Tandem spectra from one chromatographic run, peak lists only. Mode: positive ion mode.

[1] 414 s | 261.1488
m/z 71.9591 | y 3; m/z 74.0964 | y 2; m/z 88.1143 | y 3; m/z 98.9760 | y 100; m/z 99.0082 | y 3; m/z 99.9807 | y 26; m/z 102.0941 | y 2; m/z 128.9632 | y 3; m/z 136.9853 | y 2; m/z 140.0020 | y 18; m/z 140.0339 | y 3; m/z 141.0064 | y 15; m/z 141.0381 | y 5; m/z 158.9958 | y 10; m/z 159.0351 | y 13; m/z 159.9101 | y 2; m/z 159.9692 | y 6; m/z 159.9975 | y 14; m/z 160.0359 | y 18; m/z 200.0234 | y 4; m/z 200.0560 | y 11; m/z 200.9347 | y 18; m/z 201.0272 | y 12; m/z 201.0727 | y 9; m/z 201.0846 | y 3; m/z 220.0562 | y 8; m/z 220.0871 | y 4; m/z 244.1191 | y 13

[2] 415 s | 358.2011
m/z 88.1121 | y 2; m/z 98.9769 | y 2; m/z 102.1327 | y 2; m/z 149.0238 | y 3; m/z 152.0615 | y 3; m/z 165.0763 | y 1; m/z 167.0901 | y 2; m/z 207.0923 | y 1; m/z 228.1000 | y 2; m/z 229.0299 | y 1; m/z 229.0436 | y 4; m/z 237.9389 | y 1; m/z 247.0487 | y 3; m/z 256.9663 | y 17; m/z 265.0590 | y 2; m/z 297.9697 | y 1; m/z 313.1386 | y 1; m/z 313.1554 | y 2; m/z 341.0941 | y 100; m/z 358.2013 | y 18

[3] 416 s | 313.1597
m/z 65.0401 | y 3; m/z 91.0551 | y 70; m/z 121.0273 | y 3; m/z 149.0228 | y 100; m/z 205.0859 | y 21; m/z 239.0714 | y 4; m/z 252.9863 | y 1; m/z 271.9377 | y 2; m/z 271.9450 | y 1; m/z 296.1918 | y 2

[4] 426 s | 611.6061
m/z 59.0633 | y 100; m/z 60.0654 | y 9; m/z 252.2693 | y 3; m/z 264.2702 | y 34; m/z 265.2750 | y 6; m/z 282.2795 | y 5; m/z 516.5149 | y 5; m/z 534.5242 | y 83; m/z 535.5264 | y 19; m/z 552.5352 | y 26; m/z 553.5312 | y 3

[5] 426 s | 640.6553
m/z 88.1133 | y 100; m/z 89.1161 | y 17; m/z 252.2732 | y 2; m/z 253.2723 | y 2; m/z 264.2669 | y 17; m/z 265.2744 | y 16; m/z 282.2797 | y 3; m/z 283.2788 | y 2; m/z 340.2592 | y 1; m/z 505.5141 | y 3; m/z 517.5173 | y 7; m/z 534.5247 | y 16; m/z 535.5279 | y 78; m/z 552.5260 | y 4; m/z 553.5391 | y 27; m/z 558.5388 | y 5; m/z 574.5232 | y 10; m/z 580.5399 | y 2; m/z 596.4960 | y 10

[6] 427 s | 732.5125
m/z 181.1156 | y 1; m/z 239.0796 | y 1; m/z 391.2174 | y 12; m/z 416.2432 | y 27; m/z 434.2678 | y 1; m/z 547.3212 | y 2; m/z 574.5135 | y 8; m/z 654.4808 | y 12; m/z 672.4813 | y 100; m/z 732.5051 | y 60

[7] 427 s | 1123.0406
m/z 571.5012 | y 7; m/z 571.5384 | y 4; m/z 576.5316 | y 1; m/z 847.2737 | y 100; m/z 847.7473 | y 3; m/z 847.7882 | y 24; m/z 1123.0430 | y 96

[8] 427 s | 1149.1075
m/z 264.2712 | y 8; m/z 516.5081 | y 2; m/z 534.5247 | y 100; m/z 552.5354 | y 79; m/z 574.5203 | y 3; m/z 597.5994 | y 20; m/z 1104.0277 | y 5; m/z 1104.0732 | y 11; m/z 1104.1132 | y 1; m/z 1149.1095 | y 8

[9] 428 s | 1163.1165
m/z 59.0650 | y 5; m/z 534.5222 | y 8; m/z 534.5401 | y 9; m/z 552.5369 | y 2; m/z 552.5513 | y 4; m/z 574.5253 | y 2; m/z 610.5892 | y 100; m/z 611.5938 | y 96; m/z 1127.0320 | y 10; m/z 1163.1155 | y 23

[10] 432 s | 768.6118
m/z 86.0986 | y 1; m/z 184.0751 | y 1; m/z 439.2858 | y 2; m/z 492.3268 | y 2; m/z 492.3442 | y 1; m/z 579.5323 | y 16; m/z 580.5377 | y 9; m/z 585.5591 | y 2; m/z 686.3044 | y 1; m/z 687.2746 | y 1; m/z 709.5302 | y 7; m/z 731.4409 | y 1; m/z 751.5526 | y 1; m/z 763.5876 | y 3; m/z 763.6119 | y 5; m/z 768.6074 | y 100

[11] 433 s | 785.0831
m/z 146.9818 | y 16; m/z 579.5328 | y 36; m/z 580.5342 | y 5; m/z 601.5150 | y 88; m/z 601.5519 | y 6; m/z 602.5156 | y 26; m/z 725.5079 | y 100; m/z 726.5009 | y 10; m/z 726.5277 | y 10; m/z 785.0778 | y 38

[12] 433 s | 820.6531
m/z 184.0733 | y 13; m/z 760.5052 | y 2; m/z 762.5987 | y 100; m/z 820.6524 | y 18

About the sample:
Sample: material: lipid standards; method: reversed-phase LC-MS, positive mode, QTOF; run type: standard
Project: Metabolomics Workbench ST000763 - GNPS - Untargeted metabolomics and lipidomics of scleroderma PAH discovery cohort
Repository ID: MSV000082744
